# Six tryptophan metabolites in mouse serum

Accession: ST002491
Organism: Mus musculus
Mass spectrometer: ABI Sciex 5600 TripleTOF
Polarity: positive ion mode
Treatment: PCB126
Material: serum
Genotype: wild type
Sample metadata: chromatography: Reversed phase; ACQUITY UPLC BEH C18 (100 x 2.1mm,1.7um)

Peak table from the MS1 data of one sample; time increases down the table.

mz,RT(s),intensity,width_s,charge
110.008,55,2.8e3,7,-
158.964,60,1.7e4,7,-
156.041,62,3.3e3,12,-
203.053,64,4.2e5,10,1
383.116,64,5.7e4,7,1
104.107,64,3.9e4,7,-
175.118,64,8.7e3,14,-
140.067,64,8.1e3,17,-
372.738,64,7.9e3,7,-
430.695,64,7.8e3,7,-
169.058,64,6.9e3,7,-
494.843,64,6.7e3,7,-
191.039,64,4.9e3,10,-
254.823,64,3.5e3,7,-
198.862,64,3.2e3,7,-
196.865,64,2.9e3,7,-
312.782,64,2.5e3,7,-
61.039,67,1.5e4,7,-
261.012,67,7.0e3,10,-
318.970,67,6.3e3,7,-
376.929,67,4.2e3,12,-
116.070,67,2.4e3,17,-
427.094,69,2.5e3,19,-
217.068,71,4.1e4,7,-
169.035,71,1.6e4,7,-
397.132,71,1.0e4,7,-
72.080,74,9.6e3,7,-
130.086,74,2.3e3,10,-
204.123,76,1.0e5,12,-
79.021,76,9.9e4,10,-
613.158,76,3.6e4,7,1
307.084,76,3.2e4,10,2
635.140,76,2.7e4,7,1
657.122,76,1.1e4,7,-
679.104,76,1.0e4,7,-
308.084,76,5.5e3,10,2
158.117,76,3.7e3,10,-
101.003,76,3.2e3,10,-
799.055,76,3.1e3,10,-
755.091,76,2.8e3,12,-
578.119,76,2.3e3,10,-
215.016,79,1.1e4,7,-
267.059,79,8.8e3,12,-
484.116,79,2.3e3,17,-
333.086,81,1.2e4,7,1
355.070,81,4.5e3,7,-
233.982,98,4.0e3,26,-
307.083,105,1.2e5,7,2
613.159,105,8.6e4,7,1
308.084,105,2.3e4,7,2
635.140,105,1.3e4,7,1
202.180,105,1.2e4,7,-
484.117,105,1.1e4,7,-
666.071,105,4.2e3,12,-
667.077,105,3.1e3,10,-
556.138,105,3.0e3,10,-
290.134,105,2.9e3,7,-
711.126,105,2.7e3,7,1
278.572,105,2.7e3,10,2
334.043,105,2.2e3,7,-
298.570,105,2.2e3,7,-
182.081,107,4.0e4,7,1
333.086,107,3.6e4,10,1
165.054,107,1.7e4,7,-
136.075,107,1.3e4,7,-
267.059,107,5.8e3,7,-
355.071,107,4.3e3,10,1
123.044,107,3.5e3,7,-
229.155,107,3.0e3,12,-
171.149,107,2.8e3,7,-
147.044,107,2.6e3,7,-
407.998,109,1.6e4,7,1
248.149,109,7.8e3,12,-
101.023,109,4.6e3,10,-
289.972,109,3.7e3,10,-
290.979,109,3.5e3,10,-
275.008,109,3.2e3,10,-
141.016,109,2.5e3,10,-
393.033,109,2.2e3,10,-
174.124,109,2.2e3,12,-
268.104,112,1.6e4,10,-
267.134,112,6.4e3,7,-
291.070,117,8.0e3,10,1
137.045,117,5.9e3,10,1
455.090,117,2.7e3,10,1
291.106,117,2.4e3,19,-
86.096,121,1.7e4,24,1
153.066,124,2.9e3,14,-
132.102,128,5.4e4,21,1
160.075,128,2.7e4,12,1
177.101,128,3.8e3,10,-
294.155,133,2.2e3,50,1
218.139,140,9.0e3,14,1
245.150,181,4.8e3,7,-
209.092,181,2.5e3,7,-
247.130,183,7.7e3,7,-
311.125,183,5.7e3,12,-
166.086,188,1.4e5,7,1
120.080,188,1.1e5,7,-
325.054,188,2.4e3,12,-
328.140,190,4.1e3,7,-
168.063,195,2.2e3,7,-
87.080,197,3.7e3,7,-
293.127,197,3.5e3,7,-
205.016,200,2.8e3,7,-
334.133,204,2.5e3,7,-
220.118,207,6.8e3,7,-
368.095,214,2.7e3,7,-
307.151,219,4.1e3,7,-
232.155,221,5.1e4,10,1
188.070,228,1.8e5,7,-
205.097,228,1.5e5,7,1
130.064,228,2.7e3,7,-
54.008,245,1.0e4,565,-
307.150,250,4.4e3,7,-
195.081,254,1.4e4,7,1
261.145,259,2.1e4,10,-
227.088,261,8.0e3,14,1
169.085,261,2.9e3,7,1
195.062,266,7.9e3,12,-
213.073,269,3.7e3,12,-
246.170,292,3.5e3,14,1
321.166,295,2.8e3,14,1
285.134,297,2.8e3,10,1
209.078,316,2.8e4,7,-
169.085,316,6.3e3,7,1
123.080,316,4.8e3,7,-
227.089,323,6.8e3,7,1
187.096,323,4.2e3,10,1
321.166,333,9.3e3,10,1
227.088,333,3.9e3,10,-
209.078,340,2.9e4,10,-
169.086,340,3.2e3,10,1
141.091,340,2.6e3,14,-
187.096,340,2.5e3,14,-
497.133,340,2.4e3,7,-
285.131,349,5.0e3,10,1
227.128,349,2.3e3,12,-
820.867,354,2.1e5,10,2
547.915,354,1.5e5,7,-
547.581,354,7.2e4,10,-
560.230,354,9.9e3,10,-
770.343,359,1.5e4,7,-
245.136,364,7.8e3,10,-
196.094,366,2.3e3,7,-
241.105,368,8.2e3,7,1
197.078,371,6.6e3,10,-
157.086,371,3.7e3,10,1
241.104,385,9.4e3,7,-
201.112,385,6.6e3,10,-
260.186,387,8.3e3,7,-
241.105,394,4.2e3,10,-
158.961,404,2.5e3,245,-
241.104,406,3.6e4,10,1
201.112,406,5.5e3,14,-
313.061,406,4.1e3,14,-
299.147,416,3.2e3,10,-
441.116,428,2.3e3,10,-
430.129,444,8.4e4,7,-
97.101,444,3.0e3,7,-
211.094,447,6.4e4,10,1
171.101,447,6.2e4,10,1
431.135,447,4.1e4,7,-
421.181,447,3.8e4,7,-
399.187,447,3.0e4,7,-
125.095,447,3.0e4,7,-
415.164,447,1.9e4,7,-
283.050,447,8.4e3,10,-
233.076,447,8.0e3,7,-
189.112,447,6.5e3,7,-
284.057,447,5.5e3,10,1
143.106,447,5.3e3,7,-
153.091,447,4.7e3,7,-
208.085,447,4.3e3,7,-
135.080,447,2.9e3,7,-
107.085,447,2.6e3,7,-
215.127,452,1.3e4,19,1
313.162,452,1.0e4,7,-
255.120,459,1.9e4,19,1
233.138,459,3.3e3,10,-
977.494,471,1.1e4,10,-
977.244,471,9.8e3,7,2
977.995,471,5.5e3,7,-
976.992,471,5.2e3,7,-
982.990,471,4.1e3,7,-
982.738,471,3.8e3,10,2
614.846,480,1.9e4,7,-
615.348,480,6.3e3,12,-
247.154,518,7.0e3,10,1
269.136,520,6.7e4,10,1
229.143,520,3.9e4,10,1
185.117,520,1.0e4,10,-
225.110,520,8.6e3,10,1
297.066,520,6.2e3,12,-
300.067,520,5.3e3,12,-
190.086,520,4.1e3,10,-
139.111,520,4.0e3,10,1
537.265,520,3.6e3,14,-
298.072,520,2.9e3,10,-
291.118,520,2.4e3,10,-
